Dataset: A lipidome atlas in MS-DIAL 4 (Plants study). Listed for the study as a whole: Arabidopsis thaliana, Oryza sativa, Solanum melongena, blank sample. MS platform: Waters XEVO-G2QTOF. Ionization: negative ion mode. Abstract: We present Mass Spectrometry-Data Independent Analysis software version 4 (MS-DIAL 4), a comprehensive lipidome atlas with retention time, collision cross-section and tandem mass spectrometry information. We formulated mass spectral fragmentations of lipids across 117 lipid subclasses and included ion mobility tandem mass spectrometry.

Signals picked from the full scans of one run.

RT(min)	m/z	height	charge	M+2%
1.81	255.8227	7.5e2	-	-
1.81	770.4494	3.4e2	-	-
1.83	148.0524	4.4e2	-	-
1.83	699.3723	4.0e2	-	-
1.85	769.4395	6.1e2	1	-
1.85	787.4409	2.6e2	-	-
1.85	263.8865	3.6e2	-	-
1.86	144.8803	4.8e2	-	-
1.86	123.0571	3.9e2	-	-
1.86	145.9267	2.8e2	-	-
1.86	101.9357	6.0e2	-	-
1.86	695.4578	4.2e2	-	-
1.86	106.0410	3.4e2	-	-
1.87	556.3191	3.6e2	-	-
1.87	102.9331	2.5e2	-	-
1.88	134.0350	4.3e2	-	-
1.88	299.8701	3.5e2	-	-
1.88	680.3292	3.7e2	-	-
1.88	784.4107	2.8e2	-	-
1.88	206.9726	2.8e2	-	-
1.88	130.0403	2.8e2	-	-
1.88	223.8414	2.7e2	-	-
1.89	159.9746	4.5e2	-	-
1.89	767.4250	4.3e2	-	-
1.89	677.4091	2.6e2	-	-
1.89	146.9627	2.6e2	-	-
1.89	249.9815	2.9e2	-	-
1.90	449.2681	5.4e2	-	-
1.90	231.9326	2.4e2	-	-
1.91	261.8946	3.8e2	-	-
1.91	136.0503	3.6e2	-	-
1.91	299.8653	3.1e2	-	-
1.91	142.8824	3.4e2	-	-
1.92	195.8146	3.7e2	-	-
1.92	720.4432	2.6e2	-	-
1.92	695.4666	2.8e2	-	-
1.92	479.3016	2.5e2	-	-
1.93	297.8683	4.6e2	-	-
1.93	106.0393	4.6e2	-	-
1.93	315.8365	3.4e2	-	-
1.93	197.8093	3.2e2	-	-
1.94	259.8215	3.1e2	-	-
1.95	478.2955	7.0e2	-	-
1.95	629.3701	4.6e2	-	-
1.95	357.8832	2.5e2	-	-
1.96	710.1670	2.6e2	-	-
1.96	106.0439	2.6e2	-	-
1.96	643.3008	5.0e2	1	-
1.96	659.3347	3.9e2	-	-
1.97	839.3947	4.5e2	-	-
1.97	708.1815	4.5e2	-	-
1.97	645.2607	4.4e2	-	-
1.97	742.4006	2.9e2	-	-
1.98	643.3090	6.2e2	-	-
1.98	160.8421	3.9e2	-	-
1.98	351.0791	3.5e2	-	-
2.00	129.9351	4.4e2	-	-
2.00	136.0521	2.7e2	-	-
2.01	299.8678	4.5e2	-	-
2.01	297.8720	4.0e2	-	-
2.01	123.0559	3.7e2	-	-
2.01	124.0539	2.4e2	-	-
2.01	145.9289	3.6e2	-	-
2.01	353.0834	3.1e2	-	-
2.01	229.8741	2.7e2	-	-
2.01	210.9468	2.5e2	-	-
2.01	322.7174	2.5e2	-	-
2.01	485.2901	2.5e2	-	-
2.02	159.9773	4.8e2	-	-
2.02	564.3132	4.7e2	-	-
2.02	737.4229	4.4e2	-	-
2.02	225.7977	2.7e2	-	-
2.03	539.2846	2.7e2	-	-
2.03	146.9675	2.5e2	-	-
2.03	159.9741	5.1e2	-	-
2.03	110.0391	3.1e2	-	-
2.03	210.9515	2.8e2	-	-
2.03	102.9315	2.6e2	-	-
2.03	537.2867	6.3e2	-	-
2.03	353.0917	3.9e2	-	-
2.03	148.0529	2.6e2	-	-
2.04	197.8071	5.4e2	-	-
2.04	116.9262	4.1e2	-	-
2.04	320.7158	3.3e2	-	-
2.04	718.4353	2.5e2	-	-
2.05	564.3022	4.7e2	-	-
2.05	160.9737	3.8e2	-	-
2.05	106.0400	2.5e2	-	-
2.05	671.4693	4.5e2	-	-
2.06	124.0497	3.1e2	-	-
2.06	915.4906	3.5e2	-	-
2.07	703.3833	3.3e2	-	-
2.07	134.8929	2.6e2	-	-
2.07	351.0735	4.0e2	-	-
2.07	803.4082	3.5e2	-	-
2.08	261.8963	3.4e2	-	-
2.08	134.0356	3.1e2	-	-
2.09	656.2083	7.1e2	-	-
2.09	725.4123	5.7e2	-	-
2.09	195.8113	3.7e2	-	-
2.09	357.8758	2.8e2	-	-
2.09	399.9293	2.7e2	-	-
2.09	231.9317	2.7e2	-	-
2.09	259.8181	4.5e2	-	-
2.09	200.8557	3.5e2	-	-
2.09	129.9357	2.9e2	-	-
2.09	263.8936	2.7e2	-	-
2.10	199.8063	2.9e2	-	-
2.11	148.0489	4.0e2	-	-
2.11	101.9306	2.6e2	-	-
2.11	159.9713	5.5e2	-	-
2.11	123.0545	4.3e2	-	-
2.11	137.0117	2.6e2	-	-
2.12	563.3407	4.3e2	-	-
2.12	769.4355	2.5e2	-	-
2.13	627.3575	6.9e2	-	-
2.13	315.9622	3.0e2	-	-
2.13	679.3775	2.7e2	-	-
2.14	724.3487	5.4e2	-	-
2.14	756.3107	3.6e2	-	-
2.15	1175.7375	6.6e2	-	-
2.15	695.4762	4.7e2	-	-
2.15	624.3873	2.6e2	-	-
2.16	867.5072	3.7e2	-	-
2.16	851.5224	3.9e2	1	-
2.16	116.9275	2.9e2	-	-
2.16	299.8642	2.9e2	-	-
2.17	673.2524	4.7e2	-	-
2.17	837.5012	4.0e2	-	-
2.17	297.8707	3.4e2	-	-
2.17	821.5092	3.3e2	-	-
2.17	122.0357	2.5e2	-	-
2.18	605.3532	5.3e2	1	-
2.19	695.4559	3.2e2	-	-
2.19	671.4679	7.3e2	-	-
2.19	106.0398	4.4e2	-	-
2.19	259.8158	3.2e2	-	-
2.19	401.9219	4.1e2	-	-
2.19	123.0576	2.9e2	-	-
2.19	187.9450	2.7e2	-	-
2.20	263.8947	4.0e2	-	-
2.20	317.8317	3.3e2	-	-
2.20	123.0543	3.5e2	-	-
2.21	739.4410	3.3e2	-	-
2.21	259.8211	3.0e2	-	-
2.21	669.4539	2.9e2	-	-
2.22	221.8423	7.7e2	-	-
2.22	299.8694	4.2e2	-	-
2.22	134.8944	2.6e2	-	-
2.23	124.0504	5.3e2	-	-
2.23	136.0521	3.9e2	-	-
2.23	353.0863	3.6e2	-	-
2.23	727.4321	3.3e2	-	-
2.23	389.2451	2.9e2	-	-
2.23	399.2782	5.3e2	-	-
2.24	478.1357	4.0e2	-	-
2.24	785.4701	4.0e2	-	-
2.24	301.8591	2.4e2	-	-
2.24	110.0396	3.0e2	-	-
2.24	160.8426	3.6e2	-	-
2.24	144.8836	3.1e2	-	-
2.24	156.9790	2.7e2	-	-
2.24	399.9303	2.5e2	-	-
2.25	195.8116	5.1e2	-	-
2.25	124.0535	4.1e2	-	-
2.26	101.9347	5.6e2	-	-
2.26	123.0543	2.8e2	-	-
2.26	159.9763	5.0e2	-	-
2.26	199.8038	3.3e2	-	-
2.27	695.4682	3.8e2	-	-
2.27	106.0436	3.3e2	-	-
2.27	357.8782	2.8e2	-	-
2.27	867.5103	2.7e2	-	-
2.27	322.7175	2.4e2	-	-
2.27	661.4333	6.6e2	1	-
2.27	136.0521	4.5e2	-	-
2.27	271.2246	3.6e2	-	-
2.28	351.0740	4.6e2	-	-
2.28	243.8999	3.0e2	-	-
2.29	844.5064	4.8e2	-	-
2.29	144.8790	3.5e2	-	-
2.29	231.9326	3.1e2	-	-
2.29	187.9425	3.0e2	-	-
2.29	823.4858	5.1e2	-	-
2.29	200.8568	2.9e2	-	-
2.30	261.8898	3.8e2	-	-
2.30	845.5187	3.7e2	-	-
2.30	399.9257	2.9e2	-	-
2.30	841.4867	3.2e2	-	-
2.31	610.3774	3.7e2	-	-
2.31	134.0388	5.6e2	-	-
2.31	297.8694	4.6e2	-	-
2.31	823.5008	3.4e2	-	-
2.31	146.9396	3.2e2	-	-
2.32	106.0412	5.6e2	-	-
2.32	671.4699	4.1e2	-	-
2.32	122.0336	2.6e2	-	-
2.33	677.4128	5.8e2	-	-
2.33	299.8661	3.7e2	-	-
2.33	746.4154	3.0e2	-	-
2.34	116.9272	5.9e2	-	-
2.34	297.8722	4.7e2	-	-
2.34	199.8017	3.1e2	-	-
2.34	124.0497	2.9e2	-	-
2.34	792.4384	2.4e2	-	-
2.34	744.4264	5.1e2	-	-
2.35	195.8104	6.4e2	-	-
2.35	322.7157	3.2e2	-	-
2.35	821.4399	4.0e2	-	-
2.35	691.4434	3.0e2	-	-
2.35	669.4573	3.4e2	-	-
2.35	145.9294	2.8e2	-	-
2.35	825.3836	2.8e2	-	-
2.35	129.9344	2.7e2	-	-
2.36	745.4169	6.0e2	-	-
2.36	624.3760	2.7e2	-	-
2.37	568.3671	5.9e2	-	-
2.37	869.4357	3.3e2	-	-
2.37	142.8814	3.8e2	-	-
2.38	406.1430	7.2e2	-	-
2.38	101.9336	6.7e2	-	-
2.38	755.4221	5.3e2	-	-
2.38	136.0527	3.0e2	-	-
2.38	427.1508	2.6e2	-	-
2.38	110.0343	2.5e2	-	-
2.39	351.0735	5.5e2	-	-
2.39	657.3773	3.6e2	-	-
2.39	123.0577	2.9e2	-	-
2.39	150.0652	2.8e2	-	-
2.40	638.3718	7.8e2	-	-
2.40	398.1142	6.4e2	-	-
2.40	500.0689	6.0e2	-	-
2.40	658.4065	3.8e2	-	-
2.40	259.8203	3.2e2	-	-
2.40	177.9005	3.1e2	-	-
2.41	498.0724	7.9e2	-	-
2.41	116.9265	4.0e2	-	-
2.41	124.0518	3.3e2	-	-
2.41	200.8554	3.0e2	-	-
2.42	782.4601	6.0e2	-	-
2.42	480.3121	3.7e2	-	-
2.42	195.8147	3.2e2	-	-
2.42	136.0497	2.8e2	-	-
2.42	693.4371	2.4e2	-	-
2.43	197.8068	6.2e2	-	-
2.43	759.4043	5.5e2	-	-
2.43	319.7693	2.9e2	-	-
2.45	259.8150	6.2e2	-	-
2.45	106.0378	2.6e2	-	-
2.46	353.0860	3.4e2	-	-
2.46	299.8685	2.8e2	-	-
2.46	199.8051	4.5e2	-	-
2.46	137.0070	2.9e2	-	-
2.46	122.0354	2.6e2	-	-
2.48	351.0709	3.5e2	-	-
2.48	134.0346	3.0e2	-	-
2.48	116.9289	4.9e2	-	-
2.48	672.4834	2.7e2	-	-
2.48	145.9278	2.4e2	-	-
2.49	671.4716	4.7e2	-	-
2.49	669.4489	3.8e2	-	-
2.49	257.8216	7.0e2	-	-
2.49	576.3540	3.5e2	1	-
2.49	695.4671	6.0e2	-	-
2.51	257.8175	6.4e2	-	-
2.51	148.0499	2.8e2	-	-
2.51	315.8312	2.6e2	-	-
2.52	123.0570	4.1e2	-	-
2.52	693.4421	3.7e2	-	-
2.52	297.8680	2.9e2	-	-
2.52	672.4702	2.4e2	-	-
2.53	638.3845	3.5e2	-	-
2.53	841.4893	3.1e2	-	-
2.54	565.3131	3.6e2	-	-
2.54	144.8827	3.4e2	-	-
2.56	136.0504	5.0e2	-	-
2.56	663.4291	3.3e2	-	-
2.56	744.3258	2.4e2	-	-
2.56	144.8783	3.4e2	-	-
2.56	592.3386	2.8e2	-	-
2.56	851.5230	5.5e2	-	-
2.56	1245.8460	2.8e2	-	-
2.56	692.4379	2.7e2	-	-
2.57	1137.3193	4.9e2	1	-
2.57	1138.6569	3.0e2	-	-
2.57	1153.3233	2.9e2	-	-
2.57	1137.9955	8.0e2	-	-
2.57	638.4040	2.6e2	-	-
2.58	755.4609	7.3e2	-	-
2.58	122.0323	2.9e2	-	-
2.58	745.3363	2.8e2	-	-
2.58	756.4759	2.5e2	-	-
2.59	662.4153	5.4e2	-	-
2.59	1137.6522	4.5e2	-	-
2.59	872.5321	3.8e2	-	-
2.59	1152.9867	3.5e2	-	-
2.59	255.8207	6.7e2	-	-
2.59	123.0542	4.1e2	-	-
2.59	142.8825	2.5e2	-	-
2.59	762.2472	2.5e2	-	-
2.59	116.9299	3.0e2	-	-
2.59	917.5576	2.9e2	-	-
2.60	257.8180	7.3e2	-	-
2.60	197.8065	3.1e2	-	-
2.60	134.0360	2.9e2	-	-
2.61	221.8429	4.8e2	-	-
2.61	852.5256	4.6e2	1	-
2.61	916.5557	4.5e2	-	-
2.61	148.0513	3.2e2	-	-
2.61	693.4528	3.1e2	-	-
2.61	869.5243	4.1e2	-	-
2.61	319.7736	3.2e2	-	-
2.61	200.8615	2.8e2	-	-
2.61	322.7212	2.5e2	-	-
2.62	180.8372	7.2e2	-	-
2.62	663.4293	3.0e2	-	-
2.63	200.8587	3.2e2	-	-
2.63	259.8212	2.5e2	-	-
2.63	195.8096	3.7e2	-	-
2.64	868.5198	4.8e2	-	-
2.64	965.4905	2.6e2	-	-
2.64	351.0766	2.6e2	-	-
2.64	142.8814	2.4e2	-	-
2.64	199.8054	2.6e2	-	-
2.64	196.8852	2.7e2	-	-
2.65	695.4671	6.4e2	-	-
2.65	195.8134	4.9e2	-	-
2.65	857.4837	2.5e2	-	-
2.65	231.9321	2.4e2	-	-
2.66	919.4938	4.7e2	-	-
2.66	357.8840	2.5e2	-	-
2.67	197.8087	5.9e2	-	-
2.67	815.4594	4.7e2	-	-
2.67	257.8203	7.3e2	-	-
2.67	259.8169	3.8e2	-	-
2.67	937.4651	3.1e2	-	-
2.67	693.4578	3.1e2	-	-
2.67	123.0571	4.4e2	-	-
2.67	353.0975	3.4e2	-	-
2.68	825.4995	7.5e2	-	-
2.68	221.8427	6.0e2	-	-
2.68	761.4852	2.9e2	-	-
2.69	398.1325	7.2e2	-	-
2.69	424.1604	6.8e2	-	-
2.69	840.4886	6.2e2	-	-
2.69	841.4772	5.4e2	-	-
2.69	795.4530	4.6e2	-	-
2.69	124.0501	4.3e2	-	-
2.69	115.9217	3.8e2	-	-
2.70	502.0859	6.3e2	-	-
2.70	799.4648	5.5e2	-	-
2.70	814.4678	4.4e2	-	-
2.70	759.4737	4.2e2	1	-
2.70	322.7161	3.6e2	-	-
2.70	870.5420	3.4e2	-	-
2.70	409.1687	3.3e2	-	-
2.70	417.1338	2.5e2	-	-
2.71	904.5573	6.9e2	1	-
2.71	777.4844	4.4e2	-	-
2.72	671.4736	5.9e2	1	-
2.72	408.1644	5.5e2	-	-
2.73	635.3918	5.0e2	-	-
2.73	691.4243	4.0e2	-	-
2.73	144.8809	3.3e2	-	-
2.74	989.5425	3.4e2	-	-
2.74	996.5696	3.2e2	-	-
2.74	353.0833	2.9e2	-	-
2.74	1003.5435	7.4e2	1	58
2.74	849.5136	4.3e2	-	-
2.74	1065.5295	3.7e2	-	-
2.74	819.5101	3.3e2	-	-
2.74	129.9373	2.6e2	-	-
2.74	125.0349	2.5e2	-	-
2.74	1030.5715	4.0e2	-	-
2.75	130.0426	2.9e2	-	-
2.75	123.0559	2.8e2	-	-
2.76	999.5811	4.0e2	1	-
2.76	142.8839	3.3e2	-	-
2.76	969.5753	2.9e2	-	-
2.76	671.4627	6.5e2	-	-
2.76	840.4687	4.0e2	-	-
2.76	848.5114	3.5e2	-	-
2.76	874.5440	3.3e2	-	-
2.77	144.9247	5.6e2	-	-
2.77	106.0393	3.1e2	-	-
2.77	930.5680	3.1e2	-	-
2.77	99.9238	2.8e2	-	-
2.78	693.4479	3.3e2	-	-
2.78	353.0894	2.6e2	-	-
2.78	902.5783	4.6e2	-	-
2.78	842.5266	3.6e2	-	-
2.78	123.0594	3.4e2	-	-
2.78	817.5127	3.1e2	-	-
2.78	174.9539	2.9e2	-	-
2.79	148.0516	2.5e2	-	-
2.79	255.8224	5.8e2	-	-
2.79	101.9339	5.6e2	-	-
2.79	144.8811	4.1e2	-	-
2.79	759.4723	2.8e2	-	-
2.80	219.8436	6.6e2	-	-
